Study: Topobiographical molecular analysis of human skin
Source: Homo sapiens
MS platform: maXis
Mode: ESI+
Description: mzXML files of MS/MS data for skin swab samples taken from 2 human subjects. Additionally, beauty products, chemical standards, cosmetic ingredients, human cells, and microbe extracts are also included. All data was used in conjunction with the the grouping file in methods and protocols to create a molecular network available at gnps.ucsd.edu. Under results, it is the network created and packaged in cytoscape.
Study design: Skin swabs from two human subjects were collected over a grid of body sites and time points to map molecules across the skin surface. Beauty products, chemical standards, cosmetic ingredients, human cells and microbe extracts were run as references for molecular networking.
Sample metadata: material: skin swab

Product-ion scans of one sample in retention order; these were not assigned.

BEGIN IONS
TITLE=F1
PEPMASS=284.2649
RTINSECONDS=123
95.087 74
97.099 42
103.074 60
107.088 37
109.100 58
113.132 35
117.088 60
125.096 39
135.121 49
136.119 42
139.117 35
139.154 37
148.129 44
157.122 42
177.160 100
187.171 81
191.190 37
201.181 93
205.191 37
215.200 44
229.221 39
239.006 37
243.234 42
247.090 42
247.239 61
257.227 42
265.250 61
282.105 39
END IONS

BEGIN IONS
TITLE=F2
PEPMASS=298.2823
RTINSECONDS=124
95.085 9
103.075 9
109.101 7
137.135 3
145.123 4
151.147 4
163.148 6
165.163 3
169.161 4
187.172 3
191.168 3
195.169 3
201.183 6
209.192 3
215.198 6
235.244 3
239.235 26
240.238 10
247.221 4
253.257 4
257.208 3
257.246 100
258.249 24
272.977 4
275.257 30
276.260 5
289.270 5
298.279 4
END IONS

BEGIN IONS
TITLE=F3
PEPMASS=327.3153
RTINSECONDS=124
98.101 5
109.101 8
111.116 13
123.119 6
137.133 9
141.163 6
145.122 5
146.986 6
148.977 6
151.150 6
167.141 6
177.144 5
181.156 13
187.169 6
201.185 5
216.203 6
218.889 6
220.197 5
241.222 5
250.927 6
267.268 22
268.264 10
285.277 100
286.284 26
287.287 8
303.291 50
304.288 9
309.323 5
END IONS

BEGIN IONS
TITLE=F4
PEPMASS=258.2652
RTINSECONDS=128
93.073 56
103.076 100
111.079 42
111.119 51
117.091 54
131.107 58
133.100 58
139.111 49
146.127 44
153.127 91
160.142 47
167.138 44
173.151 40
181.026 44
181.159 54
191.169 35
195.942 44
201.185 47
213.185 58
215.198 56
216.203 54
219.201 42
219.943 51
221.160 51
237.220 44
248.122 54
END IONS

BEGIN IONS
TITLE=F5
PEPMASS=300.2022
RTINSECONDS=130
91.032 3
101.059 4
103.074 12
111.114 4
125.097 4
125.133 3
129.089 3
137.061 3
139.147 4
154.981 4
163.151 4
168.060 4
168.981 3
173.155 5
181.044 4
181.066 3
219.207 4
237.218 4
239.237 17
240.239 5
257.247 100
258.248 25
259.253 7
273.112 4
275.257 28
276.261 6
277.261 6
285.275 7
END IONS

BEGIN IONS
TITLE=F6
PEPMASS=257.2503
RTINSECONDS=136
97.101 6
101.061 7
103.075 15
111.080 4
117.091 14
121.101 9
125.094 9
127.111 4
131.105 5
133.061 4
136.117 4
139.109 6
143.103 4
148.175 4
150.140 4
157.125 4
163.148 5
167.140 10
173.152 10
177.167 6
187.166 9
191.177 5
201.186 8
215.198 6
219.210 7
237.221 8
239.151 5
257.247 100
END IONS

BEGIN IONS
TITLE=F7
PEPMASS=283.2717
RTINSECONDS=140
95.084 34
103.075 47
107.085 34
111.117 45
121.099 57
123.117 40
131.109 67
135.115 62
138.060 41
139.107 100
144.087 34
149.134 36
153.126 52
159.135 67
163.146 66
165.168 41
167.144 41
175.151 47
181.084 36
187.181 43
201.184 71
209.189 60
215.195 57
233.209 33
237.227 40
242.282 33
257.249 34
266.252 43
END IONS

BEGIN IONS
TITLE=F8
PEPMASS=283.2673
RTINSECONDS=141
103.079 100
104.079 45
111.081 62
115.077 40
117.088 70
123.116 45
125.097 38
127.131 45
133.084 43
135.117 41
139.109 40
149.137 43
159.134 41
165.129 38
165.165 41
167.144 36
173.159 43
177.167 57
182.161 40
227.149 38
229.218 60
229.947 40
243.232 55
247.240 41
261.248 40
263.231 40
266.028 38
268.269 40
END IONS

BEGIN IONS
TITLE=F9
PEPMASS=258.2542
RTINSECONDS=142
93.067 20
97.061 20
101.061 40
103.076 36
107.085 35
109.102 50
117.090 79
121.099 28
123.117 21
125.094 37
131.106 71
135.118 20
137.127 24
139.110 30
153.127 49
159.137 32
163.148 22
165.090 20
173.150 50
178.166 22
187.165 24
201.180 21
215.201 21
219.206 56
223.820 23
234.211 21
256.260 24
258.252 100
END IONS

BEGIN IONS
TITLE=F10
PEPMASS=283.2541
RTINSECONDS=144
103.074 100
109.100 37
115.074 42
123.117 45
125.096 38
127.113 40
137.134 33
143.112 36
145.120 55
149.130 49
153.127 85
159.136 47
163.148 51
171.139 33
173.153 34
177.161 34
181.159 59
183.172 33
187.170 99
199.174 64
201.181 85
215.197 36
229.217 45
231.212 33
240.236 32
243.228 51
265.255 66
283.258 84
END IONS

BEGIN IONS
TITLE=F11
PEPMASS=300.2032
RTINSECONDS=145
95.084 3
97.099 3
101.057 3
103.077 5
111.115 4
135.112 4
146.127 3
149.028 3
155.137 3
158.138 4
159.138 6
171.172 3
173.152 6
179.163 3
194.967 3
201.190 3
219.206 4
237.226 3
239.235 16
240.243 6
241.182 4
254.245 4
257.246 100
258.249 31
275.260 20
276.258 11
277.275 3
285.278 4
END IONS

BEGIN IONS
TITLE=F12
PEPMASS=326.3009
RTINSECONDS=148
103.031 4
111.116 8
115.076 6
127.111 5
137.065 4
137.134 8
143.088 4
159.140 7
163.069 7
173.151 9
181.157 5
195.173 6
201.187 5
209.188 5
213.051 5
216.215 5
229.214 5
243.227 5
249.251 5
265.251 8
267.267 21
268.269 8
284.022 6
285.277 100
286.282 21
303.286 17
304.286 5
317.308 5
END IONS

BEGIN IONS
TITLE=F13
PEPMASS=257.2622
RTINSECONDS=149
93.069 26
95.082 26
97.100 100
101.061 24
103.077 90
115.076 59
117.092 46
121.100 38
123.115 40
125.098 64
129.093 37
135.106 31
139.111 24
145.123 59
147.083 26
149.132 53
153.134 24
167.172 24
173.152 33
181.122 28
194.196 29
195.903 29
198.013 29
202.085 27
219.218 58
220.213 26
237.231 28
239.151 26
END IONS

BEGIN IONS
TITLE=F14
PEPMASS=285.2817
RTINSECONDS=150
95.090 9
101.060 12
103.075 23
109.099 9
112.083 8
117.092 14
121.099 10
123.926 9
125.096 13
135.115 30
139.109 23
143.105 13
149.117 10
149.126 9
153.128 21
159.139 12
167.141 14
173.154 10
201.181 10
215.199 17
228.139 9
243.233 15
247.243 23
257.218 8
260.095 9
261.236 11
283.152 26
285.278 100
END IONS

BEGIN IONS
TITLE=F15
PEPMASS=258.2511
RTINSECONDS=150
91.053 46
95.088 48
97.064 46
97.101 65
103.074 41
105.067 69
109.100 65
111.079 43
117.088 67
121.105 63
135.116 74
139.112 100
149.132 50
153.128 93
159.141 65
163.146 43
167.144 39
181.154 61
187.169 72
195.178 39
198.960 39
199.167 43
201.187 41
205.180 39
219.210 44
231.248 44
238.224 41
258.247 87
END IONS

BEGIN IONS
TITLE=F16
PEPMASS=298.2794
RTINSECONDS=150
101.058 4
102.067 4
103.074 6
109.101 8
112.120 4
121.102 5
125.131 4
131.106 4
135.112 3
152.153 4
154.089 4
159.130 3
164.137 5
165.163 4
173.155 5
177.151 4
187.167 3
195.169 3
201.178 3
202.186 4
215.200 5
237.224 7
239.238 20
240.250 4
257.247 100
258.249 30
275.259 35
276.264 7
END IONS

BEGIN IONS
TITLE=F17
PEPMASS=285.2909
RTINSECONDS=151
95.086 64
97.101 31
103.074 69
104.083 31
107.082 39
109.097 59
111.114 31
115.075 34
129.094 38
131.105 44
135.113 38
149.132 100
153.127 44
173.158 31
177.160 34
181.159 77
187.163 42
191.178 67
192.183 45
201.186 44
209.192 36
213.179 33
215.196 55
219.190 44
243.229 56
261.232 50
265.141 38
283.153 41
END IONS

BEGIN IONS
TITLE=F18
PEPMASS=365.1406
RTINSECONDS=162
119.015 7
137.021 7
155.098 10
167.064 7
189.090 8
201.147 11
204.085 8
204.801 9
232.070 13
245.144 7
249.073 5
261.165 7
266.029 9
290.966 8
338.171 8
349.310 7
365.137 100
END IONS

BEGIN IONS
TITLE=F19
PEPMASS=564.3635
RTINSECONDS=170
94.038 8
103.021 10
133.085 14
167.072 8
177.110 30
181.162 9
185.152 10
189.137 8
193.083 8
221.133 17
223.068 8
223.130 9
250.902 8
267.151 8
319.173 8
323.150 9
353.213 8
365.201 15
385.182 10
499.489 8
503.320 10
505.134 8
516.987 8
530.514 8
545.269 8
547.333 100
548.327 32
552.498 9
END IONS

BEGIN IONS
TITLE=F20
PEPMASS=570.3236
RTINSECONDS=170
99.114 76
117.073 79
132.058 61
132.099 58
177.051 67
249.251 58
250.137 73
311.289 100
331.169 58
353.125 61
359.064 58
383.148 58
528.483 79
535.490 73
END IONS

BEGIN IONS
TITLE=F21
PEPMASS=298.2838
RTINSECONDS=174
103.080 7
115.076 8
124.078 9
125.093 6
131.109 7
136.124 5
137.134 6
151.144 10
153.086 6
157.157 7
165.155 6
167.108 6
171.177 6
181.042 5
183.096 6
195.219 6
196.215 6
201.178 5
223.083 6
239.235 17
240.239 11
257.246 100
258.247 28
275.259 49
275.922 6
276.262 6
279.131 6
290.266 6
END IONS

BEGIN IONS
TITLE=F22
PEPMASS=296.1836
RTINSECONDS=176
103.081 8
117.093 4
163.153 5
221.136 5
221.220 4
229.999 5
239.237 54
240.236 4
251.898 4
255.060 4
255.222 4
257.247 100
258.253 12
275.256 22
276.265 6
277.178 5
294.088 5
END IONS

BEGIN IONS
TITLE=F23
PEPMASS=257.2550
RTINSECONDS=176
97.101 44
103.074 82
105.035 28
109.097 35
111.083 38
117.092 100
121.100 29
125.099 63
127.071 28
129.087 28
131.106 40
135.117 37
144.005 29
145.121 34
149.130 63
153.125 62
153.163 32
159.137 31
163.145 62
168.148 32
181.162 34
187.169 34
201.184 54
202.945 35
205.177 29
207.130 31
215.194 50
255.219 31
END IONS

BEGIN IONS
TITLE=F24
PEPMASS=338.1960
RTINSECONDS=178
99.047 83
102.073 83
112.119 73
129.057 67
133.087 53
134.090 67
163.094 80
195.110 67
219.128 97
221.991 63
223.095 67
241.133 87
261.145 67
263.148 77
278.046 70
285.163 63
292.314 77
303.137 70
320.283 67
329.181 80
330.193 100
END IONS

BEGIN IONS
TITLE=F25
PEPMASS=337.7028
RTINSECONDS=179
133.081 26
134.085 30
142.018 32
155.980 33
177.110 42
178.111 29
188.099 33
199.094 33
199.129 35
210.111 53
224.943 30
232.126 35
244.892 32
257.052 32
318.192 32
318.699 30
319.280 29
322.128 29
326.698 35
329.188 100
329.686 61
337.705 33
END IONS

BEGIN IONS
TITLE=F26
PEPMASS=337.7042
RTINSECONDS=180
133.091 70
183.212 70
206.975 58
210.117 61
221.145 100
229.143 67
265.108 73
274.166 76
285.162 58
303.306 58
318.198 58
319.090 76
319.193 88
319.277 85
327.194 58
329.196 67
335.142 67
336.104 61
END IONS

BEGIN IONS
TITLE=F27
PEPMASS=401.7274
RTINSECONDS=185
129.053 8
131.052 8
133.085 17
185.104 8
195.117 8
230.112 8
241.139 12
252.123 9
274.142 15
303.141 12
315.681 8
318.176 8
349.191 8
382.222 14
382.718 16
383.224 18
384.237 8
384.714 8
390.730 41
391.240 19
391.727 8
392.770 9
393.208 100
393.711 37
394.210 39
395.222 9
399.300 12
401.725 24
END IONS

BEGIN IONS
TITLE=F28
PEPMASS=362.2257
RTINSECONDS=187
105.036 34
124.076 26
133.085 100
149.023 21
155.096 29
163.051 23
163.076 60
164.084 21
165.076 23
177.109 83
185.056 21
190.125 29
199.125 72
219.118 27
221.137 52
232.083 23
258.958 21
265.168 33
266.161 21
283.168 41
287.174 28
300.933 23
309.192 27
318.205 21
319.113 21
340.199 23
342.234 23
360.176 26
END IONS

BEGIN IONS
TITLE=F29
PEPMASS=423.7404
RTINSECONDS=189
99.049 12
100.050 10
164.053 9
171.027 9
177.113 13
210.113 9
230.110 9
240.133 10
241.135 18
263.143 10
275.258 13
279.095 9
294.171 9
307.671 10
318.655 9
349.180 11
351.204 10
404.231 25
404.727 22
412.744 25
413.243 27
413.750 11
414.756 10
415.221 100
415.725 60
416.726 10
417.244 16
423.736 44
END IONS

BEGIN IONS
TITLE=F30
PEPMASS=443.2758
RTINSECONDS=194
109.060 8
143.119 9
151.005 9
161.100 8
177.120 8
197.121 8
225.044 7
233.076 100
234.080 17
236.080 8
269.027 8
320.037 8
322.046 10
341.235 7
382.265 7
408.182 7
415.209 9
426.235 8
426.852 8
434.768 18
435.254 8
435.760 5
437.245 8
437.737 5
441.291 9
END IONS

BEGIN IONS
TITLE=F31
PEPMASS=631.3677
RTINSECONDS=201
133.086 28
144.082 15
157.087 13
177.113 31
239.152 17
243.124 14
261.133 13
300.932 17
305.157 25
316.091 14
327.219 20
349.186 18
393.266 13
481.247 20
569.320 14
591.493 16
611.874 25
619.868 41
620.373 31
620.873 21
622.342 41
622.852 22
623.855 15
628.384 24
628.883 30
629.077 13
629.366 14
631.368 100
END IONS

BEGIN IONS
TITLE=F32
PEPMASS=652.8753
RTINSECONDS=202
94.056 12
99.043 11
112.045 10
133.088 13
153.057 9
177.115 13
264.051 14
272.107 10
337.104 49
339.157 10
369.044 10
421.231 9
434.207 9
437.236 15
461.152 9
461.263 10
522.789 10
537.308 11
569.312 11
598.326 11
641.879 24
642.392 11
642.885 10
644.352 14
644.854 11
650.392 48
650.895 73
652.872 100
END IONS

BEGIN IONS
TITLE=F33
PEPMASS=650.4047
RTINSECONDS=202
125.046 18
151.078 19
177.109 20
216.106 18
239.145 21
281.148 19
305.154 28
313.164 19
324.166 21
327.194 19
337.107 45
349.189 23
392.186 19
393.212 30
415.195 25
437.243 24
481.261 32
505.260 21
525.291 35
553.125 19
564.186 26
641.880 46
642.387 36
642.883 23
644.355 38
644.861 26
645.367 25
650.396 100
END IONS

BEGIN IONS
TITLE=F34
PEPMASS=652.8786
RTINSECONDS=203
99.041 7
107.049 7
127.073 8
177.110 10
195.125 9
289.185 10
305.155 10
331.165 8
337.105 9
338.101 11
348.147 8
353.222 8
437.234 10
451.233 7
480.875 8
481.259 15
566.820 8
624.522 9
633.371 11
633.888 8
641.884 18
642.389 11
644.357 20
644.856 12
645.373 12
650.390 45
650.892 43
652.874 100
END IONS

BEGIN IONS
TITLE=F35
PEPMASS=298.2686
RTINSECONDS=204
95.084 11
97.065 8
103.080 9
105.029 8
107.049 12
109.103 10
110.107 7
111.117 8
117.088 7
124.118 6
125.130 8
127.149 7
137.135 8
149.129 9
163.132 9
201.192 10
202.005 6
204.153 6
237.071 6
239.237 26
240.238 6
243.152 7
257.247 100
258.249 18
275.259 24
277.247 7
293.154 6
293.263 7
END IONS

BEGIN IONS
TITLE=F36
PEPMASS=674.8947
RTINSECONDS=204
133.086 13
148.049 7
157.082 8
177.112 14
199.092 9
225.109 11
235.098 8
243.124 12
258.996 7
291.129 7
319.195 7
335.176 9
337.109 7
365.138 13
393.209 9
395.216 8
469.713 9
653.334 10
657.669 7
662.598 8
663.903 7
664.396 12
664.888 10
666.873 11
671.961 8
672.410 41
672.904 27
674.886 100
END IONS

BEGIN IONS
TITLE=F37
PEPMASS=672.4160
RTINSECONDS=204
100.084 11
113.060 11
131.071 11
133.086 21
157.102 12
198.069 13
243.118 13
279.144 15
283.158 14
305.161 13
331.180 18
343.100 19
349.177 23
393.213 28
397.222 12
413.263 13
437.224 13
521.740 15
588.923 13
606.984 15
614.235 12
663.890 15
664.392 22
664.935 12
666.363 27
667.389 12
669.685 13
672.408 100
END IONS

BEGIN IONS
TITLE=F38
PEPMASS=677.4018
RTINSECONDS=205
133.084 12
217.102 8
221.139 8
287.146 11
305.157 10
335.084 9
335.180 13
337.113 15
351.211 8
365.134 16
393.200 8
413.267 8
438.751 9
481.260 24
497.269 8
502.769 10
521.277 8
547.265 11
550.285 8
652.349 8
666.375 16
666.882 15
673.902 9
674.354 26
674.878 100
675.189 9
675.388 65
675.887 43
END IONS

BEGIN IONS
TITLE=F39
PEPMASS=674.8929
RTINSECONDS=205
133.085 19
134.087 6
135.068 7
175.097 7
177.101 7
219.124 7
221.144 6
265.128 6
327.198 14
337.102 8
349.179 7
365.142 11
393.216 7
400.256 7
481.260 12
497.269 9
525.286 9
563.271 6
637.246 9
663.893 20
664.390 16
666.372 18
666.874 11
667.366 6
671.028 6
672.411 76
672.909 28
674.886 100
END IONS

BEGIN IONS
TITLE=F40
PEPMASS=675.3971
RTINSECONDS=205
89.058 10
111.048 11
133.085 25
134.085 10
135.089 12
169.046 11
243.115 10
261.141 10
305.160 10
325.079 10
337.101 17
343.097 10
358.187 10
437.233 15
481.263 18
482.261 16
497.275 12
502.292 10
569.302 11
634.369 10
663.892 18
666.376 16
666.871 13
672.411 64
672.912 42
673.411 16
673.663 11
675.388 100
END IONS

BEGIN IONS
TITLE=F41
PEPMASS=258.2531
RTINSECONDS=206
95.086 52
103.072 77
105.029 39
109.096 38
111.111 32
117.093 34
123.115 43
125.093 96
131.105 82
135.116 54
141.086 43
141.961 36
145.121 38
149.133 91
159.138 43
163.146 46
179.182 34
195.173 38
196.182 38
201.111 34
201.188 29
215.195 27
222.133 43
237.216 25
239.093 48
258.249 100
END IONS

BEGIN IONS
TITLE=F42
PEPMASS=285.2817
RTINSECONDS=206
97.099 37
103.075 100
111.083 40
111.115 35
117.093 39
123.033 34
123.128 35
125.097 79
131.106 35
135.119 40
145.123 61
153.126 47
163.145 55
167.145 55
173.149 37
177.161 56
181.160 39
195.169 35
205.197 35
213.191 48
216.042 42
219.188 52
226.891 40
229.214 35
247.244 58
255.975 35
265.176 37
265.254 56
END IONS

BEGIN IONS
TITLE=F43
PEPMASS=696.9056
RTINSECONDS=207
131.069 11
133.083 33
134.086 9
175.096 13
183.104 9
195.128 11
197.079 14
199.098 13
209.129 9
211.149 9
217.110 9
240.271 8
243.123 11
389.172 15
437.239 11
481.260 18
526.291 11
580.817 9
581.099 10
677.398 9
685.909 15
686.406 25
687.693 9
688.389 23
688.885 17
694.419 100
694.922 34
695.285 11
END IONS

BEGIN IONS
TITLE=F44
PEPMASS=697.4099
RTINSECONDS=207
111.042 11
133.086 27
135.103 16
232.126 12
261.136 12
327.140 11
437.234 15
447.280 12
467.424 14
481.256 34
503.286 14
525.292 15
549.293 11
560.015 13
579.854 13
580.544 14
654.694 15
680.522 13
685.909 36
686.412 43
686.943 12
688.376 21
688.880 13
692.415 11
694.421 100
694.920 52
695.421 69
697.401 92
END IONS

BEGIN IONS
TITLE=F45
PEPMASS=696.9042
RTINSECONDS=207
133.085 13
177.106 13
189.101 8
239.148 14
305.082 10
309.178 9
463.251 12
481.271 8
487.173 8
525.288 8
619.222 8
659.638 10
663.458 11
670.781 8
682.368 9
684.246 8
685.909 35
686.405 17
686.905 12
687.409 8
687.902 8
688.379 9
688.883 12
690.423 8
694.419 61
694.921 54
695.070 10
696.900 100
END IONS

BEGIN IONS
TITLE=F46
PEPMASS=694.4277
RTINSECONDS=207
95.047 8
133.085 17
137.060 8
208.115 11
210.119 9
240.099 10
261.135 11
262.135 9
303.192 9
305.155 27
314.171 8
347.180 8
349.175 12
393.206 11
437.237 14
488.882 10
519.562 12
547.272 9
555.212 9
583.138 8
583.335 10
653.332 9
686.412 19
686.891 13
687.406 9
688.361 8
691.860 9
694.425 100
END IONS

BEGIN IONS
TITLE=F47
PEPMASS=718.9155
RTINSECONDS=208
113.058 9
133.086 21
213.109 7
243.121 6
253.146 6
283.176 6
317.092 7
343.113 7
375.202 10
437.238 8
447.810 9
459.766 6
483.503 6
516.449 7
575.205 7
676.416 7
694.939 7
698.576 7
707.926 17
708.419 10
710.402 32
710.897 7
711.410 7
712.399 6
715.860 7
716.435 78
716.935 64
718.911 100
END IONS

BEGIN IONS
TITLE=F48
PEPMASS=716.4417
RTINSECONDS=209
91.046 14
111.044 13
133.087 27
219.122 11
239.150 18
283.176 14
305.150 17
329.132 11
391.199 11
391.852 13
481.154 12
529.287 12
543.270 15
581.157 12
656.354 11
665.739 12
687.417 11
688.987 12
697.305 13
707.926 25
708.019 12
708.404 19
708.425 12
708.939 20
709.938 12
710.407 12
710.897 13
716.433 100
END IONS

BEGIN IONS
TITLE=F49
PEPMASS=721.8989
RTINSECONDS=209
111.046 16
118.069 8
217.104 8
225.119 9
261.125 8
269.138 8
305.140 8
327.203 10
350.191 9
389.168 9
393.206 19
437.237 9
445.121 14
481.266 12
485.516 8
488.776 8
569.314 17
661.575 8
707.554 12
710.901 17
711.886 10
715.423 9
718.383 17
718.913 55
719.044 10
719.413 66
719.920 31
721.897 100
END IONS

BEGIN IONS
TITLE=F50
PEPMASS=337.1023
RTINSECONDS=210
146.050 5
159.115 5
177.133 5
183.174 5
203.061 5
287.056 5
295.064 6
296.993 5
303.300 5
318.889 5
335.184 12
335.220 5
337.103 100
END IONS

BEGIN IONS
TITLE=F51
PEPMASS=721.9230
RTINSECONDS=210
119.074 15
133.086 27
137.053 11
173.089 12
177.112 14
227.107 11
247.133 12
250.150 12
265.170 13
283.181 12
307.148 13
309.284 13
327.190 15
341.050 11
393.211 17
413.134 12
485.109 12
490.748 15
541.298 12
589.850 12
603.253 13
708.887 17
710.407 12
712.417 12
718.904 46
719.407 49
719.910 32
721.919 100
END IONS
